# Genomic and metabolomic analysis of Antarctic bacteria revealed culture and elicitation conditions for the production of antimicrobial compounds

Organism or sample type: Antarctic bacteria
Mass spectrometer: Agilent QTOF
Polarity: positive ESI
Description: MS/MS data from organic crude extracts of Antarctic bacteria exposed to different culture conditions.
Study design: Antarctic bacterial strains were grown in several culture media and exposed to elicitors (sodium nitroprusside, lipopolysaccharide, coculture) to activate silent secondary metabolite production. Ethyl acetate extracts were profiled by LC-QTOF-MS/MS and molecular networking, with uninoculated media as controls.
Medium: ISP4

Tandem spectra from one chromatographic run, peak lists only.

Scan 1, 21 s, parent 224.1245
91.052:832 90.041:161 78.044:72 77.038:999 58.063:452 53.038:114 51.024:387

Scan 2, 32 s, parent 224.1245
180.919:74 120.947:216 92.050:121 91.052:929 90.047:80 89.037:107 81.959:78 78.044:315 77.040:59 69.049:351 67.950:97 65.037:999 52.025:187 51.022:891

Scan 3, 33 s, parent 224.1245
91.049:599 90.044:72 80.049:322 78.038:473 77.037:999 68.048:342 65.040:360 58.063:267 55.933:138 53.001:211 52.025:297 51.939:146 51.912:58 51.022:534

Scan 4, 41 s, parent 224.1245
206.971:203 154.891:73 139.039:70 91.052:470 77.039:695 75.020:58 72.937:76 65.036:849 62.012:333 60.989:169 58.063:123 51.939:133 51.022:999

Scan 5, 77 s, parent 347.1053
270.138:356 192.067:307 166.068:260 149.090:999 130.064:742 126.042:599 114.948:253 95.044:265 94.942:229 91.048:368 88.018:256 79.050:436 77.035:539 72.935:756

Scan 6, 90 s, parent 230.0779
178.073:372 158.055:296 146.058:478 117.057:272 115.053:504 104.055:262 104.045:336 91.051:430 89.037:271 79.053:517 77.038:999 65.038:519 64.027:268 51.020:485

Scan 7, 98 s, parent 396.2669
352.143:206 169.071:211 164.088:189 155.080:330 153.068:206 143.069:479 134.062:372 134.006:244 121.976:295 98.057:295 97.061:217 81.068:360 70.060:999 58.063:315

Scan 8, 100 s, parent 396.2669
295.120:231 205.084:502 204.061:400 156.880:527 134.057:332 117.055:848 116.068:163 97.971:259 93.070:321 85.032:373 83.058:297 79.049:516 67.063:659 60.051:999

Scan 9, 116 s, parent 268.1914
168.078:488 167.071:999 166.062:225 118.063:499 117.056:247 115.052:152 107.061:144 92.047:164 91.053:358 80.049:159 77.037:277 66.046:295 65.037:202 51.023:241

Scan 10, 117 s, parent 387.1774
106.070:132 105.069:999 104.056:82 103.052:266 91.052:119 79.053:446 77.038:669 51.022:70

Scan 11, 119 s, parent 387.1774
106.061:157 105.058:999 103.043:224 91.043:73 79.045:496 77.030:422 51.016:96

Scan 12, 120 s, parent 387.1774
106.058:81 105.058:999 103.042:166 93.059:51 91.043:102 80.047:51 79.045:352 77.030:482 65.032:42

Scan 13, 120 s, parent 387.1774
106.061:97 105.058:999 103.042:185 91.043:86 79.045:391 77.030:404 51.018:59

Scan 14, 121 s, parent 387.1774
106.059:81 105.059:999 103.043:194 93.059:94 91.044:63 79.045:412 78.032:57 77.030:509

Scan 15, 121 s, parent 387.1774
106.060:105 105.058:999 103.042:217 91.044:87 88.011:46 79.045:467 78.034:94 77.029:450 69.025:41

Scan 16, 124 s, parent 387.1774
106.071:95 105.068:999 103.053:361 91.053:100 80.057:48 79.053:502 77.038:452 51.022:56

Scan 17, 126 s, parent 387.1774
107.061:53 106.061:136 105.058:999 103.044:244 91.044:57 80.051:59 79.045:657 77.030:536

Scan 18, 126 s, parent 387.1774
106.061:78 105.060:999 103.043:199 91.046:72 80.048:47 79.046:517 78.035:74 77.030:420 51.019:56

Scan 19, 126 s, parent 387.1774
106.073:105 105.069:999 103.053:176 91.055:66 79.053:372 77.037:339

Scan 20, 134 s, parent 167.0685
164.077:58 139.075:80 115.074:48 77.051:83 65.049:279 52.033:88 51.032:999 50.023:362

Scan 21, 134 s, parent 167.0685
92.992:70 82.002:44 77.053:160 74.028:58 65.052:172 63.033:170 62.024:69 51.033:999 50.023:76

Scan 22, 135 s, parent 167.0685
100.036:247 87.042:101 77.055:267 65.049:99 64.028:219 63.035:70 62.024:50 55.029:173 52.067:128 51.033:999

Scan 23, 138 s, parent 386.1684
246.023:125 244.008:118 225.040:251 224.027:709 213.043:137 211.028:139 201.044:109 186.036:245 174.028:110 173.027:130 141.976:142 90.014:125 88.020:999 72.997:164

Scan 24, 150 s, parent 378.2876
184.097:573 183.091:189 169.077:96 168.077:709 167.070:999 166.064:65 119.059:171 108.065:95 107.059:244 93.057:354 92.047:150 81.054:124 77.037:75 55.053:364

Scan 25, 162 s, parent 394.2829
184.079:957 183.070:822 182.062:258 169.067:182 167.057:354 166.048:186 134.032:412 120.066:214 107.048:775 106.043:226 93.047:999 92.039:349 80.040:200 55.048:929

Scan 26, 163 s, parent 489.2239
119.048:54 106.071:120 105.069:999 103.051:83 91.052:95 79.053:149 77.037:117

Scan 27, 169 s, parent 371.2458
341.191:52 340.186:285 339.184:999 325.163:72 184.111:115 182.094:55 157.087:113

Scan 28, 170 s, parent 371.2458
341.197:52 340.186:304 339.184:999 325.164:99 189.066:58 184.111:167 182.094:97 158.096:83 157.087:159 156.081:62

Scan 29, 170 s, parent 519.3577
175.129:212 174.126:999 160.103:73 159.101:258 158.095:299 146.092:93 145.087:230 144.078:222 133.085:92 132.079:625 131.068:77 118.063:322 106.066:63 88.020:73

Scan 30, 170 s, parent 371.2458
355.204:43 341.189:67 340.185:280 339.181:999 325.166:106 324.159:42 184.107:165 182.094:109 158.093:67 157.087:185 91.051:42
